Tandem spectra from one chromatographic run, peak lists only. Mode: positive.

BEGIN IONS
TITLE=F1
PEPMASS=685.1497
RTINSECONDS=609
685.153 100
117.091 80
365.135 68
667.459 63
305.870 55
325.219 54
683.446 52
621.430 52
496.331 51
186.126 50
679.459 46
302.709 41
445.279 41
563.387 39
END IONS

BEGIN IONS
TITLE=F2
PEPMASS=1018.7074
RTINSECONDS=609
1018.706 100
1015.705 16
1016.225 15
1016.734 13
99.077 9
737.502 9
1015.204 8
156.096 7
990.190 7
795.549 6
989.667 6
1014.750 5
679.469 5
389.255 5
END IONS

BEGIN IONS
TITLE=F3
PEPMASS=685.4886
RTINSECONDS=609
117.091 100
186.120 96
215.144 95
667.467 83
679.466 76
175.130 74
81.031 74
325.220 72
244.168 68
87.047 68
267.178 61
99.079 55
247.829 55
286.862 55
END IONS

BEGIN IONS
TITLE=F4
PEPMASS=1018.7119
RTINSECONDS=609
1018.705 100
1016.231 20
989.678 10
1015.710 10
1016.717 7
1015.194 6
679.451 6
988.651 5
87.047 5
117.089 5
115.074 5
795.572 4
853.577 4
989.166 4
END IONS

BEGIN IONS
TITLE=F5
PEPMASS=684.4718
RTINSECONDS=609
117.091 100
684.473 88
366.143 83
679.472 83
363.918 58
273.189 57
215.146 50
337.106 45
247.831 43
409.274 42
186.130 38
331.232 38
447.299 38
681.471 37
END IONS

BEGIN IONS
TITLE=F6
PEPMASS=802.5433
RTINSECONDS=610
802.535 100
800.550 43
800.894 37
87.043 28
799.237 13
799.780 11
261.174 9
800.721 9
233.181 7
188.104 7
186.120 6
319.208 6
117.100 6
395.249 6
END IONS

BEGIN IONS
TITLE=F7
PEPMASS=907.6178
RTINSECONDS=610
907.620 100
903.123 23
904.147 22
885.099 17
905.645 17
904.622 15
371.240 14
564.383 13
884.615 13
337.109 13
905.728 13
235.166 13
87.043 10
903.504 10
END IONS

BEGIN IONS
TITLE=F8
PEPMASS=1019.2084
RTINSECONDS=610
1019.210 100
1017.696 46
1016.727 16
1015.196 11
1017.232 10
1016.250 10
990.190 9
1015.721 8
795.543 7
989.699 5
389.250 5
679.450 4
853.574 4
990.683 4
END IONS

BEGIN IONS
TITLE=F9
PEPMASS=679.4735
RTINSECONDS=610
365.135 100
337.105 46
366.139 20
677.418 19
676.789 15
677.116 15
338.107 11
677.797 7
447.293 4
81.031 4
631.399 4
302.205 3
367.140 3
99.080 3
END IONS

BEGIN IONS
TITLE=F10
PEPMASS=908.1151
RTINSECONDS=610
908.118 100
905.636 18
905.108 16
885.101 16
904.642 13
157.124 12
906.151 11
863.575 9
87.043 9
705.948 7
687.135 7
903.633 7
884.620 7
805.539 7
END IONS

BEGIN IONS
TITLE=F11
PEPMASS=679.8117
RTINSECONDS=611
365.135 100
337.103 56
366.140 27
677.120 25
676.788 17
677.419 15
338.109 11
677.787 9
117.089 5
505.341 5
215.145 5
676.454 4
447.297 4
661.451 4
END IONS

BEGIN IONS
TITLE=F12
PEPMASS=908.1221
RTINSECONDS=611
908.120 100
905.653 38
905.142 34
885.110 19
904.109 12
87.039 12
906.143 11
175.128 10
863.572 10
887.599 10
337.101 8
885.625 8
905.538 8
524.363 8
END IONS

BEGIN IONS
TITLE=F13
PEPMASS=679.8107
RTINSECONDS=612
365.137 100
337.105 46
677.123 25
366.142 23
676.789 21
677.414 17
338.108 17
677.453 16
677.786 11
117.090 7
175.137 7
87.043 6
215.154 6
247.832 5
END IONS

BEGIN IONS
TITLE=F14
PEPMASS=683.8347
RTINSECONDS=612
366.138 100
365.136 96
117.090 89
679.467 75
438.288 70
447.292 65
99.082 63
325.222 62
505.334 60
337.106 59
267.178 54
563.383 54
367.147 46
621.425 46
END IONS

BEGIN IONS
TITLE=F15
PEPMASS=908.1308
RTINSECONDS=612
908.118 100
905.145 30
905.641 20
906.138 14
884.627 9
904.125 8
337.100 7
904.630 7
855.584 7
906.192 6
896.545 6
792.062 6
885.089 6
380.246 5
END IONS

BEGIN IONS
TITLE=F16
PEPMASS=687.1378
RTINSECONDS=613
687.138 100
685.443 13
685.153 8
117.091 6
186.124 4
267.175 4
325.217 3
247.829 3
621.423 3
679.467 3
684.473 3
684.809 3
81.030 3
175.133 2
END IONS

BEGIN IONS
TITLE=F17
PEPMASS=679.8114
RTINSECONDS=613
365.136 100
337.104 51
366.139 20
677.126 20
677.409 19
677.453 16
117.089 12
338.104 9
676.795 9
175.131 8
467.314 7
87.044 5
389.244 5
447.299 5
END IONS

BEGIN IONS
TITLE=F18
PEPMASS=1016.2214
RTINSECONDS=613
87.043 100
117.091 50
795.534 47
995.193 47
994.686 41
853.596 34
679.449 33
233.178 32
738.520 30
1013.231 29
621.416 28
563.373 27
175.133 24
737.510 22
END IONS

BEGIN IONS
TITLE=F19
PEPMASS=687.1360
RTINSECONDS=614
687.137 100
685.436 12
685.146 6
267.178 5
117.092 3
679.469 3
247.828 3
87.044 3
684.808 3
244.163 3
115.075 2
215.146 2
186.125 2
409.268 2
END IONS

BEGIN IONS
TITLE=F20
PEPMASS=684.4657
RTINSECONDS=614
117.091 100
679.463 84
447.291 67
87.044 67
467.306 67
331.216 61
389.248 60
305.868 57
563.375 57
267.175 55
409.263 55
621.419 53
233.174 52
325.216 52
END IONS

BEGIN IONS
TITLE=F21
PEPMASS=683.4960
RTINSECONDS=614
366.136 100
679.462 80
117.091 74
365.136 69
186.124 68
175.132 61
621.417 61
389.252 58
505.336 57
496.328 56
563.372 55
87.045 51
409.270 50
99.079 49
END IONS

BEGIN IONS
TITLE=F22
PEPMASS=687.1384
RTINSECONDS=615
687.140 100
685.439 30
685.156 4
117.090 3
684.809 3
684.478 3
447.296 2
99.080 2
175.134 2
267.176 2
496.335 2
621.422 2
186.124 2
679.466 2
END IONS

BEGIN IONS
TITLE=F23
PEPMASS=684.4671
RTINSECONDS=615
679.465 100
117.092 98
87.045 88
447.297 82
305.871 80
389.254 78
81.030 67
621.421 65
186.123 65
175.134 62
325.219 61
438.288 60
664.466 50
215.144 49
END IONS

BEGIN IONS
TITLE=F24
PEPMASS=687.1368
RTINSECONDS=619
687.137 100
685.435 84
685.148 5
117.091 3
679.464 3
267.178 3
247.831 3
467.310 2
505.335 2
186.125 2
305.873 2
621.417 2
175.133 2
306.204 2
END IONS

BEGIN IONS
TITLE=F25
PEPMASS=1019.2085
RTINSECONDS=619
1019.209 100
1017.688 15
1016.224 8
1016.729 8
1017.229 5
563.372 3
1015.705 3
679.456 3
795.549 3
737.504 2
1015.204 2
621.418 2
853.579 2
389.249 2
END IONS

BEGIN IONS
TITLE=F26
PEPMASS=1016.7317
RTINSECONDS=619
1016.733 100
737.509 30
795.545 29
1015.205 29
621.419 25
99.079 21
911.637 18
679.463 17
447.283 17
117.090 16
87.043 15
853.584 15
389.253 15
854.595 14
END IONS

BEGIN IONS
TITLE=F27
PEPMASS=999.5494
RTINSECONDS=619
337.103 100
338.105 26
685.432 16
686.440 5
999.564 3
996.664 3
339.107 2
END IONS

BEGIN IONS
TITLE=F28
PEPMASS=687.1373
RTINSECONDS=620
687.138 100
685.435 54
685.154 5
679.461 3
447.292 2
247.830 2
175.131 2
117.090 2
505.334 2
99.081 2
186.123 2
438.289 2
244.166 2
621.419 2
END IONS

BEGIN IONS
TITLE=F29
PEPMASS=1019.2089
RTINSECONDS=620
1019.210 100
1016.734 13
1017.688 12
1016.225 11
1017.235 7
679.459 4
1015.707 3
1015.204 3
737.500 2
795.539 2
87.044 2
911.628 2
563.379 2
505.336 2
END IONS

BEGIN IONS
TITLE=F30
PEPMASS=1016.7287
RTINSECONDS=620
1016.730 100
679.461 28
621.418 27
87.043 26
505.335 26
853.588 25
911.629 24
795.541 23
737.502 22
563.372 20
796.548 17
1015.207 17
995.189 16
447.293 15
END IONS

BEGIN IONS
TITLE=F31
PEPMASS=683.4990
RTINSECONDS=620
117.090 100
267.178 99
663.453 93
447.293 84
679.461 74
409.265 68
389.251 68
496.329 67
305.872 60
337.102 58
175.132 58
621.421 57
380.248 56
505.336 54
END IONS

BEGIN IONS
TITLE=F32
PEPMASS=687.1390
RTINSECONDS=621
687.139 100
685.437 42
685.155 5
679.462 3
305.873 3
117.091 2
447.292 2
267.176 2
325.222 2
247.831 2
409.268 2
563.376 2
621.424 2
186.126 2
END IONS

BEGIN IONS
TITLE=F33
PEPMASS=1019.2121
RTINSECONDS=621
1019.213 100
1016.231 12
1016.732 12
1017.684 8
1017.240 7
621.423 3
679.464 3
795.538 2
737.506 2
87.045 2
911.625 2
1015.214 1
853.589 1
563.379 1
END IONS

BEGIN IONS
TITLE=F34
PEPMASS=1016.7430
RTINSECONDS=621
1016.729 100
679.455 27
737.507 25
795.544 23
1015.199 22
969.665 20
853.583 20
563.384 19
621.420 18
117.092 17
738.507 16
796.544 16
1014.257 15
447.292 15
END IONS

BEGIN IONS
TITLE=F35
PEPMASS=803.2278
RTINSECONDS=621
803.223 100
801.235 26
801.572 14
800.887 13
800.565 13
305.869 9
389.250 7
795.556 7
117.090 7
786.871 6
380.237 6
315.204 6
801.498 6
759.521 5
END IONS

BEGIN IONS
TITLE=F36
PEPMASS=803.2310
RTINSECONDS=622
803.221 100
801.567 29
801.210 17
800.904 14
800.558 13
87.045 12
800.527 10
686.799 9
99.080 8
255.160 8
799.623 8
267.181 7
799.484 6
389.242 6
END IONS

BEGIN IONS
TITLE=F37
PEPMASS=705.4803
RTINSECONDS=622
365.136 100
705.475 57
686.804 37
687.135 36
366.139 27
687.475 19
687.808 10
409.270 10
703.833 9
389.262 7
367.143 7
214.137 6
669.940 6
619.409 5
END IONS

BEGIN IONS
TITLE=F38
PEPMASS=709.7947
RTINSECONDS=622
365.137 100
687.135 81
706.482 42
686.806 40
706.146 37
366.138 26
687.470 24
706.813 20
687.810 17
705.813 11
707.140 10
707.492 10
688.152 7
686.464 6
END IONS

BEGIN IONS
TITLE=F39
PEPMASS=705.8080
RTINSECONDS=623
705.806 100
365.136 97
687.140 42
686.800 28
366.139 26
687.473 15
367.139 10
389.255 9
704.155 9
115.072 8
267.174 7
387.238 7
158.963 6
699.159 6
END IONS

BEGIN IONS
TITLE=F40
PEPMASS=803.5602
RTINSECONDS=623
803.550 100
801.234 42
801.567 36
801.905 19
87.044 14
687.485 13
800.553 13
115.072 9
801.980 8
157.122 8
117.093 8
496.330 8
800.022 8
175.140 8
END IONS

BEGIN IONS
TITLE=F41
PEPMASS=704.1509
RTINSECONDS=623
365.133 100
686.807 15
704.154 15
366.135 14
687.138 13
687.465 13
87.045 12
117.090 11
701.459 10
700.508 8
603.410 7
175.133 7
206.139 7
283.263 7
END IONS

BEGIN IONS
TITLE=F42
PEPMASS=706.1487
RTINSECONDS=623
365.136 100
706.146 100
687.140 30
366.140 21
686.800 19
704.477 15
687.479 13
704.161 12
703.832 10
687.811 9
337.103 7
247.838 5
244.171 5
233.179 5
END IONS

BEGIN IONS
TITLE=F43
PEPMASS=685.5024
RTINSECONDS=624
447.296 100
679.458 76
305.874 74
563.371 74
389.252 65
505.335 62
117.092 60
467.311 58
325.218 56
621.418 54
99.081 47
186.124 46
233.173 45
273.182 41
END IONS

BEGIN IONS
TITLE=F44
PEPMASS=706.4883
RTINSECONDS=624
365.137 100
706.484 99
686.802 36
687.140 30
366.138 22
704.832 19
687.474 17
704.499 17
703.823 14
687.804 13
704.160 11
87.045 11
117.092 6
363.909 6
END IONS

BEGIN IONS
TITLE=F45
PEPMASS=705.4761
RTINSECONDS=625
705.474 100
365.137 93
687.136 28
703.826 20
366.136 18
686.801 12
687.486 11
175.133 10
87.044 7
200.123 6
81.029 6
337.100 6
505.334 6
438.270 5
END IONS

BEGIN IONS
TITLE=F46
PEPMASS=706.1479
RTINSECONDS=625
706.148 100
365.137 72
687.141 14
704.477 13
704.151 12
703.822 11
366.138 10
687.473 9
686.802 8
87.044 8
247.827 6
117.092 6
215.140 5
305.870 4
END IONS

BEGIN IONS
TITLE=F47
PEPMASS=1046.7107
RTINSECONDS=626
1046.710 100
1044.225 19
1044.739 16
87.043 12
1024.238 8
1018.708 8
206.141 7
1019.229 6
447.288 5
1044.805 5
1019.716 5
1023.692 4
855.596 4
936.662 4
END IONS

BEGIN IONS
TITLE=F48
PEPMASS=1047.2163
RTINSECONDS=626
1047.212 100
1044.227 34
1044.736 16
1045.244 15
87.042 12
1023.688 8
1019.209 8
1024.205 7
1024.705 6
341.188 6
1045.589 5
777.531 5
851.581 4
1000.715 4
END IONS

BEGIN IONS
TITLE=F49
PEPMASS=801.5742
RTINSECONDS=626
363.913 100
583.384 80
505.341 69
371.242 64
305.874 64
87.044 63
686.798 58
799.576 56
325.215 55
525.865 50
380.246 48
799.221 47
186.125 46
117.091 45
END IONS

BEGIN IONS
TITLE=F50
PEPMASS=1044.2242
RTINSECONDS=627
1044.230 100
87.044 85
1024.206 51
203.125 38
117.092 31
1041.764 30
737.506 28
1023.685 26
261.163 26
680.470 26
1025.233 23
1024.726 23
1042.358 23
961.667 23
END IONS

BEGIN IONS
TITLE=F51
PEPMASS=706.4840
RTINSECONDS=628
706.485 100
365.136 23
704.153 9
704.478 8
704.836 6
87.042 6
703.804 4
117.089 4
366.139 3
244.163 3
247.828 3
81.031 3
438.284 3
687.138 3
END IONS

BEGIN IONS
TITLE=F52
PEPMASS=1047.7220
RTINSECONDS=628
1047.722 100
1044.731 19
87.044 14
1045.236 14
1045.755 13
1044.226 10
1024.146 6
203.127 4
1024.214 4
1023.721 4
969.662 4
1024.727 4
737.508 3
1044.145 3
END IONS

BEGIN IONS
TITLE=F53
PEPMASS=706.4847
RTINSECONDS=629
706.484 100
365.138 20
704.496 12
704.829 7
704.152 6
703.822 5
117.093 5
81.030 4
389.252 4
87.045 4
325.218 4
244.164 3
313.198 3
157.121 3
END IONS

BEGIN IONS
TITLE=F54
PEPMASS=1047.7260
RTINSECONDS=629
1047.722 100
1044.240 13
1045.249 10
1044.728 9
1045.745 9
87.045 8
1024.710 5
1024.199 5
1023.701 4
1023.753 3
1018.731 3
365.136 3
81.033 2
186.123 2
END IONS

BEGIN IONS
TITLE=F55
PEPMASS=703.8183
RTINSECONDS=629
365.139 100
703.815 80
117.091 68
87.044 44
81.031 33
447.286 32
175.133 31
409.269 31
438.793 27
621.408 26
438.285 26
244.166 24
380.242 24
679.456 24
END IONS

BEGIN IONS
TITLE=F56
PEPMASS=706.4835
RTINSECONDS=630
706.483 100
365.135 14
704.825 8
704.487 6
704.149 6
87.043 4
117.089 4
305.870 4
703.810 4
366.137 4
81.031 3
467.310 3
186.123 3
679.461 3
END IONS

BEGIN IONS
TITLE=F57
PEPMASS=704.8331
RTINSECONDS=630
365.135 100
704.830 40
87.043 29
679.461 23
505.333 21
389.254 20
563.376 20
621.420 20
99.080 19
233.174 18
447.297 18
554.366 15
200.123 15
81.031 13
END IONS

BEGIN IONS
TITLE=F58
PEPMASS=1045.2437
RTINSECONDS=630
1045.242 100
87.043 63
1023.698 44
1043.270 33
1024.196 30
853.576 28
157.119 24
795.544 24
99.081 23
969.677 23
1042.247 22
737.492 21
117.087 20
1042.735 20
END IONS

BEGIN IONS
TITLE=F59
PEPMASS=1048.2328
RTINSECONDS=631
1048.228 100
1046.708 56
1045.241 23
1044.723 14
1045.748 9
1044.232 7
1046.247 7
737.507 5
679.463 4
87.046 4
1046.622 3
1024.192 3
1023.704 3
175.132 3
END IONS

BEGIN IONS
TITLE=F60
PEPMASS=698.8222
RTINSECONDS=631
696.473 100
559.519 52
409.267 49
696.135 49
447.296 47
87.045 39
233.173 39
695.228 38
117.089 38
438.283 36
99.079 31
175.131 31
380.260 30
697.137 29
END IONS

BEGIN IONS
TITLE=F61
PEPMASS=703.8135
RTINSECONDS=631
365.134 100
117.091 42
87.044 33
679.460 32
563.377 29
409.264 28
305.872 27
447.290 26
703.810 26
438.288 25
496.338 23
306.208 22
505.346 22
389.254 22
END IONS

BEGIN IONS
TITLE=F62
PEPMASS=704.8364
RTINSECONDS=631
365.135 100
704.835 75
117.092 63
87.043 39
438.287 38
699.498 36
389.261 34
679.462 33
186.124 33
325.220 33
447.293 32
621.417 32
305.872 30
175.134 30
END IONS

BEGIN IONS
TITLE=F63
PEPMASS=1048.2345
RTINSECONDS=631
1048.233 100
1046.712 45
1045.240 16
1045.758 16
1046.251 10
1044.733 8
1044.235 8
1024.210 3
87.045 3
795.544 3
911.629 2
175.136 2
679.447 2
853.585 2
END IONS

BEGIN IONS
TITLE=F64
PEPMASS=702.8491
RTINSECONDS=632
117.092 100
699.481 93
447.292 92
365.136 87
99.081 70
438.289 66
467.311 66
87.043 60
186.125 55
621.419 54
679.462 52
389.250 50
563.379 48
505.338 47
END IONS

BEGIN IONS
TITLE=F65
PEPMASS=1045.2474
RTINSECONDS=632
1045.261 100
1023.703 46
87.043 43
679.460 36
505.344 33
157.121 27
795.557 26
1024.203 25
911.627 25
853.602 22
203.128 22
101.098 20
854.603 20
1042.778 19
END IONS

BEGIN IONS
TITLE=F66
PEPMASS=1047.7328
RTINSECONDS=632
1047.729 100
1045.755 19
1045.254 16
1044.723 6
1044.234 5
87.043 4
679.464 2
795.548 2
853.595 2
737.500 1
1024.712 1
175.137 1
1043.787 1
505.337 1
END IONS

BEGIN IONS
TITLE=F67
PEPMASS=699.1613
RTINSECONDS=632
447.295 100
438.290 83
186.124 57
215.142 54
409.269 54
467.309 53
325.219 53
679.471 53
87.044 53
99.080 48
563.373 48
302.208 46
559.509 46
233.172 45
END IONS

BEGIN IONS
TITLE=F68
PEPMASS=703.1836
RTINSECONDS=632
467.313 100
365.137 89
679.464 88
117.092 82
380.248 80
389.252 79
447.291 75
621.420 72
496.335 68
267.180 62
99.081 60
438.290 59
175.135 58
305.868 56
END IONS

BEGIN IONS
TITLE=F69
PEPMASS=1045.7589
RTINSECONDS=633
1045.748 100
1044.229 58
87.045 54
795.559 38
447.292 29
563.381 26
1024.208 26
505.342 22
911.646 22
389.255 20
796.545 20
621.417 19
853.593 17
1023.710 17
END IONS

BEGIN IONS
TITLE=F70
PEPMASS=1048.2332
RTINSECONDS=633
1048.231 100
1046.709 23
1045.248 14
1045.751 14
1046.253 9
1044.733 5
1044.220 4
737.502 2
853.595 2
795.550 2
87.045 2
1024.205 2
621.423 1
911.636 1
END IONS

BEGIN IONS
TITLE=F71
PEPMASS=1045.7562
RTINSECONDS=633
1045.761 100
853.581 48
1044.232 47
87.042 39
795.547 32
737.509 22
99.082 22
505.337 21
969.664 19
1023.727 19
447.288 18
563.374 18
621.416 17
679.464 17
END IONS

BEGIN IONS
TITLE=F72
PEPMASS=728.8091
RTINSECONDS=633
685.435 100
706.484 63
706.150 57
686.435 50
706.817 44
725.151 20
725.831 15
725.492 13
707.152 13
687.446 11
337.107 8
705.801 7
705.470 7
707.498 6
END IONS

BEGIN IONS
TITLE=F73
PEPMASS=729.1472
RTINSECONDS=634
685.433 100
706.485 87
706.822 64
706.150 62
686.440 57
727.473 31
725.831 29
707.151 23
725.483 22
726.161 12
687.444 12
705.796 9
707.483 8
726.012 8
END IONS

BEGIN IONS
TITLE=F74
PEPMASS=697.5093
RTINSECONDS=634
496.330 100
247.830 96
389.251 80
695.227 74
117.090 69
267.178 65
409.268 60
467.304 60
380.247 59
679.461 59
99.079 58
273.195 55
525.355 48
695.976 47
END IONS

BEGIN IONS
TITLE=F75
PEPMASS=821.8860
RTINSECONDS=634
821.888 100
820.234 25
803.210 23
819.900 22
803.555 19
87.044 18
802.878 14
818.581 12
819.607 12
820.310 12
819.271 11
706.479 10
819.690 9
365.139 9
END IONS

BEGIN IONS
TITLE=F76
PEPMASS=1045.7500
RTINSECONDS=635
1045.748 100
1044.223 29
795.543 27
87.044 25
679.457 23
563.383 20
99.080 15
737.509 15
1042.777 14
853.573 14
1043.768 11
621.426 11
621.402 10
911.630 10
END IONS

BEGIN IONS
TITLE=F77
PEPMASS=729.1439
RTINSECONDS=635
685.437 100
706.488 86
706.152 61
686.439 59
706.813 45
727.469 31
707.154 18
725.827 13
687.438 12
725.492 12
707.492 9
87.042 9
705.794 7
726.157 6
END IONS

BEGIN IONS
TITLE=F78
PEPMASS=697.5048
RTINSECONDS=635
447.294 100
467.310 97
267.175 96
117.089 93
305.872 91
389.250 88
496.331 86
99.079 65
505.334 56
438.289 51
409.271 50
438.785 50
525.350 49
409.768 46
END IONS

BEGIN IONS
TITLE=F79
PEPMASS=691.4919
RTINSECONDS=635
689.445 100
117.090 60
137.107 40
687.472 38
101.098 27
186.123 26
688.144 26
687.810 25
87.042 24
99.079 24
215.148 22
337.107 21
233.176 20
505.347 20
END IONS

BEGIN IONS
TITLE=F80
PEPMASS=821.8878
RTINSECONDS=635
821.885 100
819.905 18
820.226 16
226.959 11
802.890 11
706.140 9
808.320 9
117.091 8
151.153 8
804.222 8
818.599 8
818.906 7
81.031 7
819.310 7
END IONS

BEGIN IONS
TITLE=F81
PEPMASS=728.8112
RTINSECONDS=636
685.439 100
706.484 83
706.822 73
706.151 56
686.440 44
725.489 29
725.830 26
707.154 20
725.158 19
726.160 16
707.494 12
726.493 10
687.436 10
87.044 7
END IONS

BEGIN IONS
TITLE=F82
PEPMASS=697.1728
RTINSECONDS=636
117.090 100
247.833 91
409.269 57
447.294 49
695.224 43
525.347 43
267.176 40
175.132 40
467.311 38
389.252 38
325.219 37
438.792 35
496.331 35
563.371 35
END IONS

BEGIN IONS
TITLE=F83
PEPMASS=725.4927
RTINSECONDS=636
685.439 100
706.153 59
725.494 58
686.440 44
706.484 41
706.821 40
87.043 15
723.163 13
707.126 10
687.429 10
687.465 8
723.494 8
723.029 7
722.509 7
END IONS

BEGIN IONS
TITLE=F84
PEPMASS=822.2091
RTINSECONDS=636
822.221 100
820.231 76
820.571 69
819.892 53
818.586 34
706.158 24
803.224 19
706.815 19
806.532 17
685.432 16
802.534 16
337.100 15
806.202 15
559.344 15
END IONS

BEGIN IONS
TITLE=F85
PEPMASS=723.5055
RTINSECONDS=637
685.435 100
706.152 31
686.439 27
706.491 24
721.497 14
706.819 10
720.822 9
723.496 9
720.485 9
607.381 8
87.045 7
101.069 7
337.106 7
675.483 7
END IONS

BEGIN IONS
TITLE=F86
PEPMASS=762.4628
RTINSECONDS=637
101.070 100
706.479 29
706.153 17
706.820 15
707.158 9
707.499 8
445.229 6
87.044 4
758.524 4
759.519 4
102.075 3
706.543 3
760.149 3
101.050 3
END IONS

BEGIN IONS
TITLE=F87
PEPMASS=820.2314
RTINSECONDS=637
818.576 100
816.561 54
817.063 52
818.244 50
817.540 45
816.055 36
87.043 35
820.224 29
81.032 28
466.821 25
706.482 25
816.996 25
818.065 24
706.146 23
END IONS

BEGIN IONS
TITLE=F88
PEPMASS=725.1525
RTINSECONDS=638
725.155 100
685.435 99
706.149 77
706.483 74
706.816 41
686.444 37
707.150 16
722.518 15
723.506 14
723.161 12
87.044 11
687.438 9
721.510 9
117.093 8
END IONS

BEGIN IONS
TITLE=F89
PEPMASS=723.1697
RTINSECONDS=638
685.434 100
686.433 42
706.144 21
723.160 18
721.495 17
101.100 15
706.478 14
87.043 13
664.444 12
409.280 11
439.196 11
99.083 10
720.518 10
117.090 9
END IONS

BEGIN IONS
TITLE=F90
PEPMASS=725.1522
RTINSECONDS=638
725.154 100
706.153 65
685.433 60
706.487 41
686.437 29
706.825 27
723.507 15
723.163 11
722.503 11
707.151 9
337.103 8
87.043 8
687.444 7
663.453 6
END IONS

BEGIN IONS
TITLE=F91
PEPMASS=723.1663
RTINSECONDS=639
685.433 100
686.439 47
721.508 27
706.495 23
723.157 22
706.151 20
87.044 17
337.105 11
719.993 10
325.225 10
721.616 10
338.106 9
371.242 8
721.096 8
END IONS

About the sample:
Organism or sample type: Homo sapiens
Instrument: maXis
Material: feces
Data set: Danone fermentation study
